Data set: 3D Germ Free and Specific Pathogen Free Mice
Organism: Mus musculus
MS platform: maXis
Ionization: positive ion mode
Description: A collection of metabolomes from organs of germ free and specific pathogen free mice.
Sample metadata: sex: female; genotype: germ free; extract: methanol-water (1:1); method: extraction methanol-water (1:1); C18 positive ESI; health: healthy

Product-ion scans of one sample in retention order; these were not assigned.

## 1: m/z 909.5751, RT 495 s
-----
m/z:53.934; i:12
m/z:87.045; i:10
m/z:97.064; i:13
m/z:121.065; i:14
m/z:131.003; i:9
m/z:132.836; i:10
m/z:183.208; i:10
m/z:184.075; i:17
m/z:184.083; i:13
m/z:186.077; i:10
m/z:204.088; i:14
m/z:286.913; i:10
m/z:341.301; i:11
m/z:382.242; i:13
m/z:422.127; i:9
m/z:515.292; i:12
m/z:612.360; i:12
m/z:619.355; i:9
m/z:651.508; i:12
m/z:688.510; i:10
m/z:703.503; i:12
m/z:722.638; i:11
m/z:728.389; i:11
m/z:728.593; i:11
m/z:740.515; i:9
m/z:788.514; i:9
m/z:793.686; i:11
m/z:794.622; i:15
m/z:795.647; i:11
m/z:808.477; i:12
m/z:809.088; i:10
m/z:814.553; i:10
m/z:842.434; i:11
m/z:861.243; i:12
m/z:906.528; i:15
m/z:909.572; i:100
-----

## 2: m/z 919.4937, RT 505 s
-----
m/z:161.087; i:22
m/z:186.026; i:15
m/z:186.074; i:25
m/z:189.964; i:15
m/z:204.087; i:45
m/z:233.177; i:14
m/z:237.131; i:14
m/z:238.080; i:19
m/z:273.288; i:14
m/z:274.091; i:100
m/z:275.101; i:16
m/z:276.088; i:18
m/z:292.107; i:67
m/z:293.106; i:57
m/z:366.139; i:87
m/z:366.193; i:15
m/z:367.141; i:35
m/z:387.245; i:22
m/z:405.320; i:15
m/z:411.136; i:16
m/z:451.074; i:18
m/z:454.156; i:25
m/z:537.958; i:16
m/z:541.264; i:16
m/z:543.171; i:16
m/z:547.531; i:14
m/z:548.529; i:51
m/z:549.560; i:16
m/z:589.160; i:14
m/z:657.238; i:21
m/z:658.238; i:18
m/z:711.604; i:15
m/z:721.405; i:21
m/z:830.580; i:15
m/z:836.503; i:15
m/z:870.363; i:17
-----

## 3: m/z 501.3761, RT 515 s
-----
m/z:140.071; i:16
m/z:144.092; i:9
m/z:243.280; i:9
m/z:249.750; i:9
m/z:256.044; i:7
m/z:263.060; i:4
m/z:264.261; i:8
m/z:270.950; i:5
m/z:281.045; i:8
m/z:283.279; i:8
m/z:325.151; i:5
m/z:330.170; i:9
m/z:339.285; i:3
m/z:340.303; i:5
m/z:357.234; i:6
m/z:361.288; i:8
m/z:362.271; i:5
m/z:407.942; i:7
m/z:441.295; i:5
m/z:443.189; i:7
m/z:468.159; i:7
m/z:491.439; i:7
m/z:499.270; i:8
m/z:501.375; i:100
-----

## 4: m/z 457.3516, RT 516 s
-----
m/z:123.042; i:9
m/z:134.984; i:14
m/z:148.138; i:9
m/z:163.115; i:14
m/z:184.073; i:11
m/z:187.115; i:11
m/z:231.148; i:6
m/z:267.197; i:14
m/z:293.214; i:8
m/z:319.125; i:7
m/z:323.318; i:9
m/z:352.161; i:8
m/z:369.224; i:8
m/z:393.045; i:5
m/z:398.244; i:11
m/z:411.277; i:6
m/z:413.223; i:5
m/z:454.278; i:11
m/z:457.349; i:100
-----

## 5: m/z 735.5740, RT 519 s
-----
m/z:110.987; i:4
m/z:124.996; i:3
m/z:173.103; i:4
m/z:184.072; i:45
m/z:185.070; i:4
m/z:186.079; i:3
m/z:209.123; i:3
m/z:216.886; i:3
m/z:232.076; i:4
m/z:280.289; i:3
m/z:283.292; i:3
m/z:292.098; i:3
m/z:325.226; i:4
m/z:359.238; i:3
m/z:368.204; i:4
m/z:368.368; i:3
m/z:375.229; i:3
m/z:377.246; i:3
m/z:377.302; i:6
m/z:379.281; i:100
m/z:379.327; i:7
m/z:379.868; i:3
m/z:380.286; i:30
m/z:381.286; i:3
m/z:381.338; i:3
m/z:452.180; i:3
m/z:453.238; i:4
m/z:494.337; i:2
m/z:505.328; i:3
m/z:549.528; i:3
m/z:585.297; i:2
m/z:603.358; i:3
m/z:607.270; i:3
m/z:713.583; i:3
m/z:732.557; i:4
m/z:733.576; i:4
-----

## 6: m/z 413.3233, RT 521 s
-----
m/z:81.072; i:12
m/z:109.102; i:11
m/z:119.087; i:17
m/z:193.095; i:12
m/z:217.015; i:11
m/z:239.177; i:9
m/z:248.041; i:14
m/z:264.267; i:9
m/z:266.976; i:7
m/z:267.129; i:9
m/z:270.221; i:8
m/z:277.073; i:13
m/z:277.179; i:11
m/z:312.192; i:11
m/z:321.188; i:10
m/z:331.208; i:9
m/z:367.190; i:9
m/z:369.220; i:7
m/z:370.217; i:8
m/z:377.323; i:7
m/z:380.888; i:13
m/z:385.218; i:7
m/z:413.323; i:100
-----

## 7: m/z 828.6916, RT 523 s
-----
m/z:81.068; i:13
m/z:104.102; i:14
m/z:131.035; i:16
m/z:135.119; i:17
m/z:147.119; i:14
m/z:184.073; i:100
m/z:185.078; i:24
m/z:201.135; i:13
m/z:220.213; i:14
m/z:247.239; i:18
m/z:264.267; i:97
m/z:265.208; i:13
m/z:265.274; i:29
m/z:282.281; i:20
m/z:384.377; i:18
m/z:391.151; i:15
m/z:462.241; i:18
m/z:473.346; i:15
m/z:475.286; i:15
m/z:510.246; i:15
m/z:547.567; i:14
m/z:619.621; i:28
m/z:626.578; i:16
m/z:627.569; i:14
m/z:629.611; i:26
m/z:630.622; i:44
m/z:631.624; i:43
m/z:633.631; i:18
m/z:644.605; i:13
m/z:646.632; i:16
m/z:648.625; i:35
m/z:649.631; i:13
m/z:702.101; i:13
m/z:771.476; i:15
m/z:810.692; i:18
m/z:825.392; i:13
-----

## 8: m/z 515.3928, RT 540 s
-----
m/z:83.082; i:12
m/z:95.082; i:32
m/z:135.022; i:20
m/z:143.015; i:15
m/z:144.070; i:13
m/z:154.904; i:12
m/z:164.152; i:18
m/z:194.124; i:17
m/z:195.169; i:17
m/z:221.229; i:12
m/z:230.203; i:19
m/z:233.086; i:14
m/z:239.235; i:15
m/z:239.290; i:21
m/z:241.074; i:19
m/z:245.019; i:16
m/z:258.265; i:12
m/z:275.253; i:12
m/z:276.062; i:14
m/z:283.265; i:16
m/z:349.301; i:11
m/z:359.122; i:12
m/z:389.262; i:21
m/z:392.076; i:11
m/z:399.220; i:15
m/z:422.360; i:14
m/z:424.315; i:11
m/z:445.321; i:15
m/z:453.318; i:12
m/z:459.250; i:16
m/z:460.196; i:11
m/z:504.350; i:18
m/z:512.517; i:14
m/z:513.354; i:20
m/z:513.384; i:12
m/z:515.394; i:100
-----

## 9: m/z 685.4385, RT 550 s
-----
m/z:99.088; i:12
m/z:115.074; i:15
m/z:169.050; i:9
m/z:175.126; i:13
m/z:186.134; i:14
m/z:226.849; i:15
m/z:246.085; i:11
m/z:255.176; i:10
m/z:262.049; i:16
m/z:291.101; i:13
m/z:296.176; i:11
m/z:313.282; i:8
m/z:315.276; i:12
m/z:321.136; i:18
m/z:339.178; i:8
m/z:351.199; i:10
m/z:352.259; i:13
m/z:371.266; i:10
m/z:382.216; i:16
m/z:383.228; i:8
m/z:403.266; i:12
m/z:407.324; i:10
m/z:416.859; i:9
m/z:447.299; i:11
m/z:537.484; i:12
m/z:548.275; i:10
m/z:570.351; i:9
m/z:597.411; i:9
m/z:608.383; i:10
m/z:628.129; i:9
m/z:646.980; i:9
m/z:650.453; i:15
m/z:661.430; i:11
m/z:681.461; i:11
m/z:683.642; i:9
m/z:685.434; i:100
-----

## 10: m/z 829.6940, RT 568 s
-----
m/z:93.072; i:14
m/z:146.978; i:7
m/z:166.096; i:9
m/z:177.099; i:6
m/z:184.073; i:100
m/z:204.038; i:6
m/z:212.156; i:6
m/z:247.247; i:6
m/z:252.269; i:7
m/z:264.269; i:33
m/z:282.297; i:7
m/z:283.995; i:9
m/z:286.201; i:7
m/z:310.022; i:8
m/z:326.076; i:7
m/z:329.218; i:6
m/z:339.292; i:6
m/z:575.280; i:7
m/z:607.464; i:6
m/z:618.620; i:6
m/z:619.624; i:8
m/z:627.526; i:7
m/z:630.625; i:17
m/z:631.617; i:11
m/z:647.485; i:7
m/z:648.517; i:9
m/z:648.628; i:16
m/z:649.519; i:8
m/z:649.633; i:15
m/z:651.532; i:8
m/z:652.519; i:7
m/z:669.512; i:6
m/z:674.500; i:7
m/z:719.438; i:6
m/z:772.509; i:8
m/z:810.681; i:8
-----

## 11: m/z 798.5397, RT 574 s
-----
m/z:91.065; i:17
m/z:97.102; i:17
m/z:111.114; i:18
m/z:120.967; i:16
m/z:145.997; i:15
m/z:164.010; i:28
m/z:170.072; i:15
m/z:184.073; i:100
m/z:258.166; i:15
m/z:262.254; i:33
m/z:309.116; i:15
m/z:309.685; i:21
m/z:331.283; i:17
m/z:357.297; i:16
m/z:414.249; i:16
m/z:420.361; i:15
m/z:427.264; i:16
m/z:487.223; i:19
m/z:488.220; i:22
m/z:552.350; i:15
m/z:608.391; i:20
m/z:618.574; i:18
m/z:618.624; i:16
m/z:653.548; i:40
m/z:653.661; i:20
m/z:654.555; i:31
m/z:655.556; i:18
m/z:657.516; i:46
m/z:675.532; i:22
m/z:753.496; i:20
m/z:755.495; i:39
m/z:756.506; i:51
m/z:780.625; i:21
m/z:789.554; i:16
m/z:795.524; i:19
m/z:798.542; i:72
-----

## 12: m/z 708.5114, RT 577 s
-----
m/z:74.990; i:5
m/z:98.983; i:4
m/z:117.091; i:5
m/z:131.039; i:5
m/z:133.093; i:4
m/z:144.075; i:6
m/z:184.073; i:100
m/z:185.080; i:15
m/z:186.078; i:8
m/z:215.168; i:5
m/z:292.748; i:5
m/z:322.054; i:5
m/z:363.281; i:4
m/z:437.303; i:4
m/z:495.270; i:15
m/z:495.514; i:5
m/z:496.262; i:5
m/z:496.324; i:4
m/z:533.334; i:5
m/z:551.276; i:5
m/z:551.327; i:35
m/z:552.330; i:12
m/z:590.082; i:5
m/z:607.388; i:53
m/z:607.516; i:7
m/z:608.391; i:25
m/z:610.512; i:5
m/z:611.426; i:6
m/z:640.408; i:5
m/z:663.454; i:48
m/z:664.454; i:20
m/z:664.587; i:4
m/z:666.461; i:5
m/z:692.276; i:6
m/z:705.582; i:4
m/z:706.529; i:11
-----

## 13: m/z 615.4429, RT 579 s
-----
m/z:111.045; i:11
m/z:159.012; i:10
m/z:164.073; i:9
m/z:178.990; i:7
m/z:199.087; i:5
m/z:213.117; i:7
m/z:233.174; i:8
m/z:251.100; i:8
m/z:251.184; i:6
m/z:291.090; i:12
m/z:311.287; i:8
m/z:313.299; i:8
m/z:331.170; i:6
m/z:401.348; i:8
m/z:421.229; i:10
m/z:446.853; i:8
m/z:447.740; i:7
m/z:471.320; i:10
m/z:473.298; i:13
m/z:475.992; i:7
m/z:492.200; i:6
m/z:518.319; i:10
m/z:529.398; i:7
m/z:542.374; i:5
m/z:547.428; i:7
m/z:554.244; i:9
m/z:571.366; i:9
m/z:573.321; i:9
m/z:608.534; i:7
m/z:612.301; i:7
m/z:612.390; i:10
m/z:613.310; i:7
m/z:613.349; i:8
m/z:613.423; i:8
m/z:613.472; i:9
m/z:615.442; i:100
-----

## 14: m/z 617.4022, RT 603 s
-----
m/z:132.051; i:10
m/z:157.124; i:12
m/z:158.124; i:10
m/z:175.139; i:10
m/z:177.112; i:17
m/z:178.132; i:13
m/z:197.098; i:11
m/z:216.164; i:15
m/z:241.093; i:18
m/z:247.233; i:11
m/z:255.160; i:14
m/z:264.177; i:16
m/z:339.291; i:13
m/z:366.326; i:12
m/z:371.258; i:14
m/z:402.356; i:12
m/z:429.329; i:10
m/z:478.163; i:15
m/z:487.331; i:10
m/z:499.153; i:10
m/z:502.570; i:10
m/z:510.035; i:15
m/z:518.170; i:14
m/z:539.979; i:12
m/z:551.346; i:10
m/z:559.352; i:10
m/z:576.806; i:13
m/z:602.386; i:10
m/z:614.542; i:10
m/z:615.010; i:18
m/z:615.207; i:13
m/z:615.438; i:20
m/z:615.473; i:11
m/z:615.575; i:100
m/z:617.399; i:30
-----

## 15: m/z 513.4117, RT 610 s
-----
m/z:85.026; i:13
m/z:89.056; i:8
m/z:133.084; i:8
m/z:172.865; i:7
m/z:174.949; i:7
m/z:177.122; i:4
m/z:202.125; i:7
m/z:210.196; i:14
m/z:255.233; i:8
m/z:256.263; i:18
m/z:283.256; i:7
m/z:284.266; i:11
m/z:301.177; i:11
m/z:310.816; i:6
m/z:323.804; i:5
m/z:336.805; i:5
m/z:364.786; i:6
m/z:378.223; i:9
m/z:382.787; i:5
m/z:398.243; i:8
m/z:415.346; i:8
m/z:424.786; i:6
m/z:426.816; i:8
m/z:469.350; i:6
m/z:470.302; i:7
m/z:470.366; i:8
m/z:489.509; i:9
m/z:510.556; i:10
m/z:511.360; i:11
m/z:511.409; i:5
m/z:511.459; i:6
m/z:513.412; i:100
-----

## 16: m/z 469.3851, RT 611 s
-----
m/z:81.070; i:9
m/z:88.042; i:9
m/z:123.117; i:6
m/z:137.097; i:6
m/z:146.101; i:8
m/z:214.175; i:6
m/z:215.930; i:3
m/z:228.926; i:7
m/z:242.196; i:9
m/z:242.992; i:4
m/z:303.303; i:8
m/z:304.318; i:6
m/z:331.157; i:5
m/z:351.847; i:8
m/z:404.149; i:6
m/z:417.103; i:3
m/z:467.367; i:5
m/z:469.383; i:100
-----

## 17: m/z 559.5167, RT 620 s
-----
m/z:135.051; i:13
m/z:153.048; i:7
m/z:216.181; i:14
m/z:226.041; i:12
m/z:273.051; i:16
m/z:281.034; i:9
m/z:293.176; i:12
m/z:312.297; i:11
m/z:319.152; i:9
m/z:320.219; i:11
m/z:347.171; i:11
m/z:383.265; i:11
m/z:407.199; i:14
m/z:421.237; i:11
m/z:443.179; i:16
m/z:494.372; i:11
m/z:513.290; i:14
m/z:514.448; i:10
m/z:515.313; i:33
m/z:516.339; i:14
m/z:524.060; i:18
m/z:528.561; i:9
m/z:550.464; i:7
m/z:557.364; i:12
m/z:557.445; i:14
m/z:557.504; i:10
m/z:559.518; i:100
-----

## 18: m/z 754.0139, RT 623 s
-----
m/z:87.044; i:21
m/z:101.094; i:11
m/z:119.089; i:10
m/z:145.084; i:12
m/z:146.983; i:13
m/z:184.075; i:36
m/z:200.120; i:16
m/z:203.130; i:29
m/z:229.142; i:32
m/z:233.174; i:13
m/z:235.163; i:11
m/z:258.163; i:18
m/z:261.167; i:15
m/z:287.182; i:10
m/z:291.216; i:12
m/z:319.221; i:16
m/z:329.372; i:11
m/z:361.274; i:29
m/z:362.274; i:20
m/z:364.259; i:47
m/z:364.290; i:16
m/z:365.266; i:13
m/z:389.306; i:100
m/z:390.302; i:30
m/z:392.290; i:21
m/z:392.328; i:10
m/z:484.279; i:11
m/z:573.478; i:19
m/z:609.524; i:35
m/z:610.525; i:21
m/z:611.539; i:24
m/z:612.545; i:18
m/z:697.475; i:37
m/z:698.489; i:17
m/z:750.540; i:21
m/z:751.539; i:31
-----

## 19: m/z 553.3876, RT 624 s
-----
m/z:97.027; i:13
m/z:115.963; i:8
m/z:133.102; i:17
m/z:139.073; i:11
m/z:143.015; i:8
m/z:147.114; i:15
m/z:183.058; i:9
m/z:203.127; i:8
m/z:209.126; i:7
m/z:255.255; i:11
m/z:282.270; i:15
m/z:294.870; i:8
m/z:295.273; i:8
m/z:296.275; i:6
m/z:299.307; i:13
m/z:299.349; i:10
m/z:307.189; i:7
m/z:312.177; i:10
m/z:313.179; i:6
m/z:313.327; i:8
m/z:373.994; i:10
m/z:412.289; i:9
m/z:417.355; i:6
m/z:418.236; i:14
m/z:431.044; i:7
m/z:537.239; i:8
m/z:550.516; i:8
m/z:550.628; i:23
m/z:551.356; i:12
m/z:551.416; i:11
m/z:551.629; i:22
m/z:553.389; i:100
-----

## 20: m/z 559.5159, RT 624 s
-----
m/z:87.041; i:14
m/z:207.136; i:10
m/z:225.955; i:6
m/z:243.078; i:13
m/z:291.155; i:11
m/z:299.263; i:10
m/z:302.289; i:7
m/z:312.104; i:13
m/z:313.285; i:11
m/z:412.140; i:9
m/z:418.207; i:7
m/z:418.313; i:12
m/z:429.053; i:6
m/z:512.417; i:6
m/z:515.328; i:17
m/z:516.380; i:10
m/z:519.107; i:8
m/z:539.642; i:7
m/z:541.791; i:8
m/z:546.307; i:7
m/z:549.746; i:7
m/z:555.471; i:6
m/z:557.435; i:23
m/z:557.509; i:19
m/z:559.514; i:100
-----

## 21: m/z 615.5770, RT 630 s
-----
m/z:87.040; i:10
m/z:159.143; i:10
m/z:225.047; i:18
m/z:238.826; i:17
m/z:286.009; i:10
m/z:313.201; i:9
m/z:320.255; i:10
m/z:344.178; i:6
m/z:353.221; i:10
m/z:363.168; i:6
m/z:371.239; i:11
m/z:378.092; i:9
m/z:381.183; i:10
m/z:408.368; i:8
m/z:415.266; i:12
m/z:438.335; i:6
m/z:442.252; i:10
m/z:509.335; i:10
m/z:549.211; i:10
m/z:557.197; i:6
m/z:573.358; i:10
m/z:583.476; i:9
m/z:594.388; i:11
m/z:595.789; i:5
m/z:605.068; i:7
m/z:608.829; i:5
m/z:612.440; i:9
m/z:613.328; i:28
m/z:613.508; i:6
m/z:613.567; i:12
m/z:615.582; i:100
-----

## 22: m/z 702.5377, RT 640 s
-----
m/z:93.075; i:19
m/z:98.983; i:11
m/z:109.099; i:12
m/z:117.080; i:11
m/z:119.085; i:12
m/z:121.104; i:20
m/z:135.126; i:15
m/z:136.121; i:14
m/z:157.120; i:11
m/z:175.131; i:13
m/z:184.073; i:23
m/z:185.074; i:14
m/z:266.284; i:12
m/z:279.266; i:17
m/z:281.274; i:12
m/z:295.205; i:12
m/z:305.279; i:12
m/z:313.275; i:26
m/z:314.271; i:12
m/z:319.229; i:13
m/z:339.288; i:100
m/z:339.357; i:11
m/z:340.289; i:22
m/z:353.239; i:14
m/z:400.206; i:11
m/z:442.322; i:11
m/z:464.295; i:12
m/z:488.310; i:14
m/z:561.625; i:13
m/z:589.507; i:14
m/z:682.976; i:13
m/z:697.731; i:12
m/z:698.918; i:16
m/z:698.960; i:12
m/z:699.602; i:12
m/z:700.517; i:11
-----

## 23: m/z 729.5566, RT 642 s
-----
m/z:88.051; i:7
m/z:95.087; i:10
m/z:97.060; i:9
m/z:107.080; i:14
m/z:109.101; i:8
m/z:139.106; i:8
m/z:141.162; i:7
m/z:184.074; i:100
m/z:211.105; i:9
m/z:248.873; i:10
m/z:262.267; i:8
m/z:264.267; i:7
m/z:302.044; i:6
m/z:305.293; i:6
m/z:328.031; i:9
m/z:330.285; i:9
m/z:339.286; i:36
m/z:340.289; i:14
m/z:361.277; i:12
m/z:362.266; i:11
m/z:363.285; i:7
m/z:366.272; i:13
m/z:390.277; i:21
m/z:430.351; i:7
m/z:462.309; i:9
m/z:555.456; i:7
m/z:578.300; i:8
m/z:592.372; i:6
m/z:685.429; i:10
m/z:685.554; i:7
m/z:686.438; i:12
m/z:688.968; i:7
m/z:726.544; i:7
m/z:726.736; i:8
m/z:727.471; i:23
m/z:727.857; i:8
-----

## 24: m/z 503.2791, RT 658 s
-----
m/z:201.165; i:16
m/z:211.215; i:15
m/z:219.180; i:20
m/z:236.039; i:12
m/z:241.106; i:12
m/z:242.276; i:12
m/z:247.249; i:11
m/z:255.144; i:13
m/z:273.189; i:9
m/z:285.111; i:9
m/z:291.208; i:13
m/z:312.753; i:15
m/z:341.190; i:19
m/z:348.291; i:12
m/z:387.182; i:8
m/z:389.093; i:10
m/z:391.166; i:8
m/z:399.251; i:15
m/z:415.220; i:12
m/z:443.313; i:13
m/z:445.308; i:9
m/z:448.771; i:6
m/z:457.277; i:25
m/z:457.343; i:7
m/z:457.415; i:7
m/z:458.151; i:9
m/z:458.291; i:14
m/z:459.252; i:8
m/z:459.394; i:8
m/z:501.322; i:13
m/z:501.383; i:15
m/z:501.451; i:10
m/z:503.283; i:100
-----

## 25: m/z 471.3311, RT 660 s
-----
m/z:161.108; i:8
m/z:164.015; i:10
m/z:169.047; i:13
m/z:184.889; i:9
m/z:242.032; i:7
m/z:251.049; i:11
m/z:271.211; i:5
m/z:287.173; i:8
m/z:295.144; i:8
m/z:302.262; i:12
m/z:325.100; i:5
m/z:329.174; i:11
m/z:343.309; i:10
m/z:343.831; i:9
m/z:393.155; i:13
m/z:415.274; i:10
m/z:422.949; i:13
m/z:425.312; i:8
m/z:426.000; i:5
m/z:427.285; i:10
m/z:439.267; i:9
m/z:468.369; i:13
m/z:469.324; i:7
m/z:469.382; i:11
m/z:471.329; i:100
-----

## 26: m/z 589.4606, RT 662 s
-----
m/z:104.997; i:6
m/z:129.074; i:5
m/z:157.108; i:5
m/z:159.143; i:6
m/z:175.133; i:4
m/z:213.115; i:6
m/z:297.172; i:4
m/z:310.308; i:4
m/z:313.197; i:5
m/z:346.221; i:4
m/z:359.167; i:4
m/z:371.250; i:4
m/z:409.272; i:6
m/z:441.875; i:3
m/z:459.442; i:4
m/z:483.966; i:4
m/z:507.363; i:5
m/z:531.376; i:4
m/z:538.203; i:5
m/z:543.459; i:3
m/z:574.098; i:5
m/z:586.459; i:5
m/z:586.526; i:4
m/z:586.567; i:3
m/z:587.407; i:10
m/z:587.548; i:100
m/z:587.656; i:4
m/z:589.459; i:4
-----

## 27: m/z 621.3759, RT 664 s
-----
m/z:105.001; i:22
m/z:131.037; i:12
m/z:157.984; i:12
m/z:191.036; i:13
m/z:222.158; i:10
m/z:235.248; i:14
m/z:238.746; i:19
m/z:263.195; i:10
m/z:264.280; i:12
m/z:273.165; i:8
m/z:298.279; i:12
m/z:313.182; i:56
m/z:313.218; i:9
m/z:315.166; i:11
m/z:316.173; i:19
m/z:345.156; i:13
m/z:365.128; i:10
m/z:402.304; i:10
m/z:429.283; i:12
m/z:452.484; i:9
m/z:461.296; i:9
m/z:468.755; i:9
m/z:468.949; i:14
m/z:521.737; i:16
m/z:553.398; i:13
m/z:554.388; i:18
m/z:555.412; i:24
m/z:574.381; i:10
m/z:579.443; i:13
m/z:594.386; i:14
m/z:618.400; i:12
m/z:618.578; i:9
m/z:618.791; i:8
m/z:619.366; i:100
m/z:619.423; i:25
m/z:619.538; i:8
-----

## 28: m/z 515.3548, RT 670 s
-----
m/z:88.077; i:12
m/z:117.960; i:10
m/z:135.001; i:7
m/z:176.063; i:11
m/z:218.987; i:10
m/z:242.849; i:13
m/z:256.266; i:12
m/z:259.939; i:13
m/z:283.264; i:13
m/z:289.191; i:9
m/z:311.283; i:8
m/z:346.017; i:9
m/z:354.806; i:8
m/z:381.796; i:7
m/z:411.273; i:16
m/z:426.783; i:10
m/z:427.276; i:9
m/z:441.829; i:9
m/z:447.227; i:9
m/z:469.301; i:11
m/z:470.319; i:8
m/z:471.216; i:8
m/z:475.017; i:11
m/z:475.086; i:10
m/z:487.353; i:11
m/z:507.905; i:6
m/z:512.422; i:7
m/z:512.492; i:9
m/z:513.146; i:7
m/z:513.263; i:7
m/z:513.344; i:16
m/z:513.380; i:9
m/z:513.459; i:8
m/z:513.511; i:7
m/z:513.583; i:6
m/z:515.355; i:100
-----

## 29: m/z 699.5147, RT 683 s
-----
m/z:62.907; i:11
m/z:81.072; i:11
m/z:88.052; i:14
m/z:93.072; i:15
m/z:100.990; i:14
m/z:115.078; i:18
m/z:121.096; i:11
m/z:131.033; i:10
m/z:133.084; i:12
m/z:157.121; i:22
m/z:200.120; i:15
m/z:229.142; i:14
m/z:231.190; i:10
m/z:233.174; i:11
m/z:255.154; i:15
m/z:266.278; i:11
m/z:275.217; i:11
m/z:283.262; i:12
m/z:313.277; i:21
m/z:339.290; i:33
m/z:359.215; i:21
m/z:359.310; i:12
m/z:376.193; i:12
m/z:385.725; i:12
m/z:388.236; i:13
m/z:415.229; i:11
m/z:440.994; i:11
m/z:475.286; i:12
m/z:475.317; i:14
m/z:511.415; i:13
m/z:585.408; i:19
m/z:588.526; i:12
m/z:589.532; i:12
m/z:654.404; i:12
m/z:675.424; i:12
m/z:699.515; i:100
-----

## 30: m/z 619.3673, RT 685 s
-----
m/z:191.108; i:14
m/z:252.266; i:12
m/z:257.244; i:15
m/z:260.055; i:12
m/z:264.272; i:14
m/z:265.267; i:14
m/z:269.189; i:10
m/z:282.278; i:11
m/z:285.223; i:9
m/z:291.101; i:10
m/z:291.235; i:15
m/z:311.297; i:9
m/z:342.187; i:11
m/z:346.051; i:11
m/z:361.273; i:8
m/z:393.254; i:10
m/z:419.168; i:10
m/z:445.271; i:17
m/z:457.285; i:14
m/z:475.317; i:9
m/z:488.223; i:8
m/z:511.523; i:12
m/z:530.484; i:15
m/z:562.399; i:10
m/z:573.355; i:9
m/z:573.391; i:11
m/z:573.513; i:8
m/z:577.180; i:9
m/z:615.598; i:10
m/z:616.580; i:21
m/z:617.334; i:8
m/z:617.396; i:25
m/z:617.428; i:8
m/z:617.498; i:16
m/z:617.572; i:23
m/z:619.368; i:100
-----
